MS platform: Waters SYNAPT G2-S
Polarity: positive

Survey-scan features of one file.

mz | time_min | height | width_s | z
786.4999 | 6.52 | 1.5e3 | 30 | -
233.0782 | 6.59 | 1.8e3 | 42 | -
624.5044 | 6.59 | 1.3e3 | 42 | -
625.5143 | 6.59 | 1.2e3 | 73 | -
601.5172 | 6.59 | 8.1e2 | 38 | -
223.1480 | 6.67 | 1.5e3 | 16 | -
195.1184 | 6.67 | 8.3e2 | 21 | -
603.5328 | 6.73 | 1.3e3 | 30 | -
293.1723 | 6.79 | 1.4e3 | 101 | -
652.5368 | 6.79 | 1.3e3 | 110 | -
653.5461 | 6.79 | 1.2e3 | 106 | -
812.5165 | 6.88 | 1.9e3 | 63 | -
786.5060 | 6.88 | 1.8e3 | 26 | -
806.5061 | 6.94 | 1.2e3 | 43 | -
125.9866 | 6.94 | 1.0e3 | 305 | -
815.5374 | 6.94 | 9.2e2 | 30 | -
194.1185 | 6.94 | 8.6e2 | 30 | -
477.2809 | 7.08 | 2.0e3 | 33 | -
415.2672 | 7.16 | 1.8e3 | 21 | -
177.1279 | 7.16 | 1.4e3 | 59 | -
812.6151 | 7.16 | 7.9e2 | 38 | -
423.2873 | 7.22 | 2.1e3 | 35 | -
576.2052 | 7.22 | 1.8e3 | 25 | -
208.0635 | 7.22 | 1.6e3 | 21 | -
351.2145 | 7.22 | 1.5e3 | 16 | -
661.3970 | 7.22 | 1.4e3 | 25 | -
544.4049 | 7.22 | 1.3e3 | 17 | -
443.3127 | 7.22 | 1.0e3 | 35 | -
129.0696 | 7.29 | 2.0e3 | 30 | -
135.1169 | 7.29 | 1.9e3 | 42 | -
237.1639 | 7.29 | 1.9e3 | 25 | -
239.1794 | 7.29 | 1.9e3 | 25 | -
241.1585 | 7.29 | 1.8e3 | 25 | -
178.0783 | 7.29 | 1.8e3 | 25 | -
161.0967 | 7.29 | 1.8e3 | 47 | -
247.1690 | 7.29 | 1.7e3 | 64 | -
118.0656 | 7.29 | 1.6e3 | 68 | -
516.1841 | 7.29 | 1.5e3 | 25 | -
545.2669 | 7.29 | 1.3e3 | 26 | -
168.0818 | 7.29 | 1.3e3 | 21 | -
